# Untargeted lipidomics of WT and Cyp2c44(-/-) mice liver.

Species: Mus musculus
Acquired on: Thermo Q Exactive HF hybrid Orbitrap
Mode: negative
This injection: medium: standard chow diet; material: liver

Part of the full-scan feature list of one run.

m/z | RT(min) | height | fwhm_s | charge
909.4909 | 7.52 | 2.1e5 | 5 | -
786.5088 | 7.52 | 2.1e5 | 5 | -
528.4276 | 7.52 | 1.5e5 | 9 | -
904.5962 | 7.52 | 1.5e5 | 15 | 1
764.4872 | 7.52 | 1.0e5 | 6 | -
858.5518 | 7.53 | 1.1e6 | 7 | 1
467.4477 | 7.53 | 5.9e5 | 7 | 1
752.4881 | 7.53 | 3.7e5 | 6 | 1
501.4100 | 7.53 | 2.7e5 | 6 | -
821.5716 | 7.53 | 1.7e5 | 11 | -
578.4872 | 7.53 | 1.1e5 | 6 | -
381.3018 | 7.55 | 1.6e5 | 7 | -
685.4906 | 7.55 | 1.4e5 | 4 | -
909.5706 | 7.55 | 1.2e5 | 7 | -
915.5251 | 7.55 | 1.1e5 | 4 | -
857.5374 | 7.55 | 1.1e5 | 7 | -
730.5033 | 7.57 | 4.7e5 | 5 | 1
887.5845 | 7.57 | 1.9e5 | 15 | -
741.4963 | 7.57 | 1.6e5 | 20 | -
711.5054 | 7.57 | 1.3e5 | 6 | -
743.5122 | 7.57 | 1.2e5 | 6 | -
805.5233 | 7.59 | 1.2e6 | 15 | -
828.4827 | 7.59 | 1.2e6 | 5 | 1
650.4385 | 7.59 | 9.9e5 | 9 | -
885.4912 | 7.59 | 6.5e5 | 5 | 1
756.5187 | 7.59 | 5.8e5 | 12 | 1
204.3768 | 7.59 | 4.1e5 | 7 | -
490.3582 | 7.59 | 3.7e5 | 4 | -
606.3837 | 7.59 | 3.5e5 | 7 | -
204.3829 | 7.59 | 2.4e5 | 6 | -
914.5428 | 7.59 | 2.1e5 | 5 | -
204.6275 | 7.59 | 2.0e5 | 5 | -
861.5160 | 7.59 | 1.6e5 | 8 | -
810.4939 | 7.59 | 1.5e5 | 6 | -
725.4513 | 7.59 | 1.2e5 | 5 | -
891.5563 | 7.59 | 1.2e5 | 6 | -
888.5978 | 7.61 | 9.2e5 | 7 | 1
522.3725 | 7.61 | 8.6e5 | 6 | -
826.5239 | 7.61 | 4.5e5 | 5 | -
862.5163 | 7.61 | 2.4e5 | 21 | 1
920.5532 | 7.61 | 1.9e5 | 19 | -
766.5058 | 7.61 | 1.4e5 | 5 | -
641.4207 | 7.63 | 6.8e5 | 9 | -
914.6144 | 7.63 | 5.9e5 | 5 | 1
593.4472 | 7.65 | 1.3e6 | 4 | -
600.4308 | 7.65 | 6.2e5 | 4 | -
850.5248 | 7.65 | 4.8e5 | 9 | 1
728.4886 | 7.65 | 2.8e5 | 7 | -
725.5009 | 7.65 | 2.3e5 | 12 | -
635.4158 | 7.65 | 2.0e5 | 7 | -
201.1135 | 7.65 | 1.5e5 | 64 | -
767.4875 | 7.67 | 1.3e6 | 6 | 1
754.5039 | 7.67 | 1.2e6 | 8 | -
620.4574 | 7.67 | 1.1e6 | 4 | -
549.4900 | 7.67 | 1.0e6 | 5 | 1
369.3017 | 7.67 | 1.0e6 | 7 | -
273.0983 | 7.67 | 1.0e6 | 6 | -
579.4998 | 7.67 | 9.9e5 | 6 | 1
570.4202 | 7.67 | 9.4e5 | 5 | -
798.5301 | 7.67 | 9.2e5 | 7 | 1
553.4849 | 7.67 | 8.8e5 | 6 | 1
567.4997 | 7.67 | 8.1e5 | 5 | 1
231.0876 | 7.67 | 8.1e5 | 6 | -
693.4952 | 7.67 | 6.7e5 | 5 | 1
663.4121 | 7.67 | 6.6e5 | 6 | 1
311.1696 | 7.67 | 6.6e5 | 4 | -
584.4366 | 7.67 | 6.2e5 | 5 | 1
539.5053 | 7.67 | 6.2e5 | 7 | 1
649.5416 | 7.67 | 5.8e5 | 6 | 1
409.2060 | 7.67 | 5.6e5 | 4 | -
315.1459 | 7.67 | 5.0e5 | 6 | -
409.3696 | 7.67 | 5.0e5 | 4 | -
646.4731 | 7.67 | 4.6e5 | 5 | -
387.2033 | 7.67 | 4.4e5 | 5 | -
627.4058 | 7.67 | 4.4e5 | 4 | -
667.4788 | 7.67 | 4.0e5 | 6 | -
864.5850 | 7.67 | 3.9e5 | 9 | -
299.1145 | 7.67 | 3.8e5 | 6 | -
679.5519 | 7.67 | 3.5e5 | 6 | -
619.5314 | 7.67 | 3.5e5 | 11 | -
675.5577 | 7.67 | 3.5e5 | 5 | -
343.1407 | 7.67 | 3.4e5 | 6 | -
551.5057 | 7.67 | 3.3e5 | 7 | -
637.4711 | 7.67 | 3.2e5 | 5 | -
373.1875 | 7.67 | 3.2e5 | 6 | -
431.1930 | 7.67 | 3.2e5 | 8 | -
333.1204 | 7.67 | 3.2e5 | 4 | -
591.4985 | 7.67 | 3.1e5 | 7 | -
275.1139 | 7.67 | 3.1e5 | 5 | -
401.1825 | 7.67 | 3.0e5 | 7 | -
241.1085 | 7.67 | 2.9e5 | 6 | -
431.2294 | 7.67 | 2.9e5 | 7 | -
525.4537 | 7.67 | 2.8e5 | 4 | -
299.1508 | 7.67 | 2.8e5 | 6 | -
477.2348 | 7.67 | 2.7e5 | 5 | -
826.4907 | 7.67 | 2.7e5 | 4 | -
537.4541 | 7.67 | 2.7e5 | 12 | -
203.0565 | 7.67 | 2.6e5 | 5 | -
333.1563 | 7.67 | 2.5e5 | 6 | -
611.5254 | 7.67 | 2.5e5 | 9 | -
620.5336 | 7.67 | 2.5e5 | 8 | -
271.0827 | 7.67 | 2.5e5 | 6 | -
313.1664 | 7.67 | 2.5e5 | 5 | -
737.5939 | 7.67 | 2.5e5 | 6 | -
247.0826 | 7.67 | 2.4e5 | 5 | -
753.6246 | 7.67 | 2.4e5 | 7 | -
447.2241 | 7.67 | 2.4e5 | 4 | -
742.5039 | 7.67 | 2.3e5 | 11 | -
705.5679 | 7.67 | 2.3e5 | 6 | -
507.4429 | 7.67 | 2.2e5 | 7 | -
411.3487 | 7.67 | 2.1e5 | 6 | -
639.4049 | 7.67 | 2.1e5 | 8 | -
934.5424 | 7.67 | 2.0e5 | 5 | -
269.1762 | 7.67 | 2.0e5 | 7 | -
297.1352 | 7.67 | 2.0e5 | 6 | -
781.6193 | 7.67 | 2.0e5 | 7 | -
239.0927 | 7.67 | 2.0e5 | 51 | -
311.1513 | 7.67 | 1.9e5 | 5 | -
681.4583 | 7.67 | 1.8e5 | 11 | -
315.1821 | 7.67 | 1.8e5 | 10 | -
245.1033 | 7.68 | 1.3e6 | 5 | -
651.5569 | 7.68 | 1.2e6 | 6 | 1
649.4326 | 7.68 | 1.2e6 | 7 | -
614.4461 | 7.68 | 1.1e6 | 6 | 1
738.5095 | 7.68 | 8.9e5 | 3 | -
265.1483 | 7.68 | 8.1e5 | 5 | -
715.4278 | 7.68 | 8.1e5 | 5 | -
621.5461 | 7.68 | 7.0e5 | 7 | 1
529.2668 | 7.68 | 6.9e5 | 4 | -
637.5412 | 7.68 | 6.5e5 | 6 | 1
910.5847 | 7.68 | 6.5e5 | 7 | 1
521.4582 | 7.68 | 6.4e5 | 4 | -
607.5310 | 7.68 | 6.0e5 | 6 | 1
345.1563 | 7.68 | 6.0e5 | 5 | -
693.5677 | 7.68 | 5.9e5 | 6 | 1
331.1407 | 7.68 | 5.8e5 | 5 | -
665.5726 | 7.68 | 5.7e5 | 6 | 1
677.5726 | 7.68 | 5.5e5 | 6 | 1
287.1142 | 7.68 | 5.4e5 | 6 | -
375.1670 | 7.68 | 5.3e5 | 5 | -
359.1720 | 7.68 | 5.2e5 | 5 | -
623.5254 | 7.68 | 5.2e5 | 5 | 1
289.1299 | 7.68 | 5.2e5 | 6 | -
329.1615 | 7.68 | 5.2e5 | 5 | -
679.4126 | 7.68 | 5.1e5 | 5 | -
389.1828 | 7.68 | 5.1e5 | 5 | -
403.1981 | 7.68 | 5.1e5 | 5 | -
361.1516 | 7.68 | 4.9e5 | 5 | -
723.5784 | 7.68 | 4.9e5 | 6 | 1
607.5667 | 7.68 | 4.9e5 | 7 | -
257.1034 | 7.68 | 4.9e5 | 7 | -
419.1933 | 7.68 | 4.8e5 | 4 | -
707.5834 | 7.68 | 4.7e5 | 7 | 1
325.1851 | 7.68 | 4.6e5 | 4 | -
271.1191 | 7.68 | 4.4e5 | 6 | -
301.1301 | 7.68 | 4.4e5 | 6 | -
667.5510 | 7.68 | 4.3e5 | 6 | 1
303.1094 | 7.68 | 4.3e5 | 6 | -
695.5826 | 7.68 | 4.1e5 | 6 | 1
619.4593 | 7.68 | 4.1e5 | 4 | -
663.5571 | 7.68 | 4.1e5 | 6 | -
730.4465 | 7.68 | 4.0e5 | 5 | -
605.5509 | 7.68 | 4.0e5 | 5 | -
695.5102 | 7.68 | 3.9e5 | 13 | 1
285.0985 | 7.68 | 3.7e5 | 5 | -
808.5142 | 7.68 | 3.7e5 | 7 | -
735.6152 | 7.68 | 3.6e5 | 6 | -
327.1459 | 7.68 | 3.6e5 | 5 | -
347.1357 | 7.68 | 3.6e5 | 5 | -
259.0825 | 7.68 | 3.6e5 | 6 | -
317.1612 | 7.68 | 3.5e5 | 5 | -
359.1358 | 7.68 | 3.5e5 | 5 | -
315.1097 | 7.68 | 3.5e5 | 5 | -
691.5887 | 7.68 | 3.5e5 | 7 | -
373.1511 | 7.68 | 3.5e5 | 5 | -
301.0937 | 7.68 | 3.5e5 | 5 | -
417.2141 | 7.68 | 3.4e5 | 6 | -
709.5986 | 7.68 | 3.4e5 | 6 | -
255.0877 | 7.68 | 3.4e5 | 6 | -
439.3801 | 7.68 | 3.4e5 | 6 | -
357.1564 | 7.68 | 3.4e5 | 5 | -
765.6250 | 7.68 | 3.3e5 | 5 | -
371.1721 | 7.68 | 3.3e5 | 7 | -
629.4215 | 7.68 | 3.3e5 | 7 | -
313.1304 | 7.68 | 3.2e5 | 10 | -
633.5460 | 7.68 | 3.1e5 | 6 | -
347.1719 | 7.68 | 3.0e5 | 5 | -
403.1619 | 7.68 | 3.0e5 | 4 | -
243.0876 | 7.68 | 3.0e5 | 6 | -
802.5039 | 7.68 | 3.0e5 | 9 | -
639.5556 | 7.68 | 3.0e5 | 7 | -
331.1772 | 7.68 | 2.9e5 | 8 | -
751.6097 | 7.68 | 2.9e5 | 6 | -
591.5364 | 7.68 | 2.9e5 | 7 | -
417.1776 | 7.68 | 2.9e5 | 5 | -
637.5769 | 7.68 | 2.9e5 | 7 | -
387.1673 | 7.68 | 2.8e5 | 5 | -
749.5941 | 7.68 | 2.8e5 | 7 | -
669.4950 | 7.68 | 2.8e5 | 13 | -
453.3959 | 7.68 | 2.8e5 | 6 | -
